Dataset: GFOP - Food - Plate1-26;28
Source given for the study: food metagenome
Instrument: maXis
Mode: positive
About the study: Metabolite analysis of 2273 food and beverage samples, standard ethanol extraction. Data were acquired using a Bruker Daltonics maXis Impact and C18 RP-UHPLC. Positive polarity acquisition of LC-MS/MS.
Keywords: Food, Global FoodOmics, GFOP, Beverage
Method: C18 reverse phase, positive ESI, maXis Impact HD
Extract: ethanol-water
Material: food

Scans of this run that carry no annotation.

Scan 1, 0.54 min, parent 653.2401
<pre>
130.049 (36)
136.076 (180)
165.055 (258)
182.081 (732)
183.084 (76)
248.091 (64)
294.097 (109)
311.124 (999)
312.127 (153)
313.130 (26)
</pre>

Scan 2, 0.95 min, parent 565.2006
<pre>
146.060 (83)
159.094 (52)
188.071 (999)
189.072 (147)
205.096 (331)
206.104 (49)
</pre>

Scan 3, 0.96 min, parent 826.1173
<pre>
146.058 (16)
188.070 (305)
189.075 (28)
203.052 (40)
205.097 (137)
206.102 (28)
365.110 (11)
622.029 (999)
623.033 (180)
624.031 (27)
</pre>

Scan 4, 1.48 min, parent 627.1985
<pre>
222.044 (66)
240.053 (86)
295.129 (100)
333.078 (215)
351.087 (999)
352.088 (194)
369.100 (131)
624.035 (570)
625.032 (66)
627.194 (153)
</pre>

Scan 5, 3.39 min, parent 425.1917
<pre>
147.091 (285)
148.092 (53)
159.091 (49)
263.142 (66)
281.146 (87)
323.164 (115)
363.190 (135)
365.171 (319)
366.175 (60)
425.192 (999)
</pre>

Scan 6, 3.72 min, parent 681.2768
<pre>
140.070 (81)
204.065 (126)
206.080 (77)
259.106 (80)
301.118 (570)
302.121 (162)
313.117 (120)
319.130 (999)
320.130 (220)
337.137 (144)
</pre>

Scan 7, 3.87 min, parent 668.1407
<pre>
161.062 (58)
271.060 (451)
272.062 (105)
363.039 (70)
369.149 (65)
508.208 (71)
510.226 (122)
597.072 (53)
622.027 (999)
623.032 (170)
</pre>

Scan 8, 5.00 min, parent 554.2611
<pre>
132.100 (76)
136.076 (999)
137.079 (97)
158.085 (75)
159.093 (321)
169.077 (151)
181.096 (303)
209.094 (175)
273.126 (291)
301.152 (146)
</pre>

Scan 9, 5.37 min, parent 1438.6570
<pre>
109.029 (202)
169.050 (817)
211.060 (96)
271.081 (237)
331.103 (999)
332.106 (149)
421.347 (162)
439.358 (299)
440.361 (94)
457.368 (246)
</pre>

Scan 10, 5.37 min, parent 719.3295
<pre>
109.029 (999)
127.039 (355)
141.018 (251)
163.060 (155)
169.050 (913)
331.102 (169)
421.346 (310)
439.357 (480)
440.363 (162)
457.367 (379)
</pre>

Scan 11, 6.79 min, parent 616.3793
<pre>
251.106 (815)
339.288 (305)
367.186 (262)
393.974 (232)
413.974 (254)
415.974 (323)
475.996 (441)
477.993 (534)
540.005 (999)
558.016 (997)
</pre>

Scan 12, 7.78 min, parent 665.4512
<pre>
184.073 (999)
185.077 (58)
436.261 (52)
622.026 (850)
623.039 (95)
665.450 (126)
</pre>

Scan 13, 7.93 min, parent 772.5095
<pre>
184.073 (60)
261.221 (75)
304.264 (79)
317.248 (165)
595.472 (999)
596.474 (442)
597.473 (109)
614.488 (63)
736.491 (90)
737.497 (62)
</pre>

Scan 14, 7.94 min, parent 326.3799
<pre>
186.222 (282)
326.378 (999)
</pre>

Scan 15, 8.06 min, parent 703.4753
<pre>
184.072 (57)
317.207 (22)
353.224 (33)
373.235 (25)
409.257 (27)
561.491 (38)
562.494 (23)
700.438 (18)
701.456 (149)
703.476 (999)
</pre>

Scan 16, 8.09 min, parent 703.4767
<pre>
184.074 (165)
317.212 (37)
409.250 (20)
561.490 (20)
700.454 (22)
701.457 (159)
703.475 (999)
</pre>

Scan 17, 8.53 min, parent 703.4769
<pre>
184.072 (64)
335.224 (82)
336.221 (23)
391.245 (75)
392.242 (21)
561.486 (69)
700.410 (20)
700.439 (28)
701.463 (105)
703.475 (999)
</pre>

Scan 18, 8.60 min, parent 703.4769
<pre>
184.073 (104)
440.384 (102)
561.491 (70)
700.446 (89)
701.458 (549)
703.476 (999)
</pre>

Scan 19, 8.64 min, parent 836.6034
<pre>
184.073 (999)
185.077 (60)
573.487 (325)
574.492 (119)
575.496 (46)
655.491 (137)
656.492 (46)
779.479 (71)
818.596 (43)
836.600 (178)
</pre>

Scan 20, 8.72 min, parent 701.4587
<pre>
184.073 (42)
271.060 (244)
391.252 (42)
407.238 (36)
561.492 (58)
562.487 (40)
600.501 (76)
601.510 (46)
699.447 (87)
701.459 (999)
</pre>

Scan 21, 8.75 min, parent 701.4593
<pre>
155.011 (44)
184.073 (43)
271.061 (97)
335.209 (43)
561.484 (81)
600.509 (190)
601.512 (46)
602.516 (37)
699.444 (114)
701.461 (999)
</pre>

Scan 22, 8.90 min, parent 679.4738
<pre>
184.076 (15)
277.217 (38)
351.255 (29)
367.211 (54)
423.231 (51)
505.359 (16)
529.394 (17)
664.621 (16)
677.471 (42)
679.475 (999)
</pre>

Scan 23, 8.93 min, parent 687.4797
<pre>
184.074 (999)
185.077 (63)
335.220 (78)
336.224 (27)
389.230 (19)
391.247 (50)
547.438 (30)
684.458 (162)
685.463 (266)
687.482 (987)
</pre>

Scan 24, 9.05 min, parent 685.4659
<pre>
184.074 (37)
317.210 (41)
335.220 (44)
373.237 (32)
391.244 (38)
571.364 (13)
585.383 (9)
682.448 (9)
683.450 (45)
685.466 (999)
</pre>

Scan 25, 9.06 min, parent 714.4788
<pre>
120.966 (79)
121.102 (72)
184.073 (999)
282.282 (70)
337.272 (86)
599.506 (530)
600.514 (324)
601.508 (71)
621.485 (114)
714.473 (107)
</pre>

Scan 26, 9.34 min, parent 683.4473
<pre>
149.133 (30)
262.251 (34)
269.179 (43)
277.217 (41)
317.211 (67)
318.211 (29)
547.402 (46)
587.471 (31)
681.426 (30)
683.451 (999)
</pre>

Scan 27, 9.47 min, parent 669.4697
<pre>
283.266 (36)
317.209 (57)
335.220 (46)
337.271 (36)
665.494 (53)
666.501 (473)
667.416 (53)
667.450 (62)
667.510 (125)
669.473 (999)
</pre>

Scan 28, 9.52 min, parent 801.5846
<pre>
146.982 (92)
184.073 (999)
185.077 (91)
599.503 (30)
621.487 (90)
622.486 (24)
745.479 (76)
746.482 (23)
798.556 (39)
801.584 (44)
</pre>

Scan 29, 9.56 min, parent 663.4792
<pre>
179.144 (164)
277.218 (276)
317.208 (180)
351.218 (168)
351.254 (178)
373.232 (98)
407.238 (108)
627.469 (100)
661.458 (119)
663.480 (999)
</pre>

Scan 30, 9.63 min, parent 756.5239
<pre>
184.074 (999)
185.078 (73)
277.218 (43)
279.231 (41)
337.276 (45)
597.491 (141)
598.492 (58)
599.505 (38)
615.500 (421)
616.503 (207)
</pre>

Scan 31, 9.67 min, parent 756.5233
<pre>
184.073 (999)
185.074 (35)
277.219 (50)
337.271 (45)
597.488 (90)
598.490 (50)
599.500 (49)
615.500 (392)
616.501 (166)
617.506 (46)
</pre>

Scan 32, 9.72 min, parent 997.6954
<pre>
277.217 (47)
278.222 (20)
545.387 (15)
628.466 (24)
667.444 (15)
685.473 (18)
993.666 (138)
994.669 (149)
995.677 (410)
997.694 (999)
</pre>

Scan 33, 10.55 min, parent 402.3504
<pre>
136.052 (362)
137.059 (999)
138.067 (440)
149.096 (59)
150.068 (177)
163.076 (103)
177.091 (746)
178.095 (113)
191.107 (41)
402.351 (606)
</pre>

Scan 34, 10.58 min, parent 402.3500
<pre>
136.052 (341)
137.060 (999)
138.067 (400)
149.096 (45)
150.068 (148)
163.075 (114)
177.091 (713)
178.095 (93)
191.106 (56)
402.350 (509)
</pre>

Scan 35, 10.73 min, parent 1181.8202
<pre>
146.983 (115)
184.074 (999)
307.264 (243)
619.472 (124)
743.464 (200)
780.553 (588)
781.558 (230)
802.536 (790)
803.539 (345)
804.547 (109)
</pre>

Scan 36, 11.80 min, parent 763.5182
<pre>
101.071 (999)
120.966 (317)
164.009 (862)
184.074 (872)
185.076 (179)
599.505 (466)
621.486 (651)
622.489 (259)
719.466 (421)
763.510 (301)
</pre>

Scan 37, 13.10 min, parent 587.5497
<pre>
585.375 (14)
587.549 (999)
</pre>
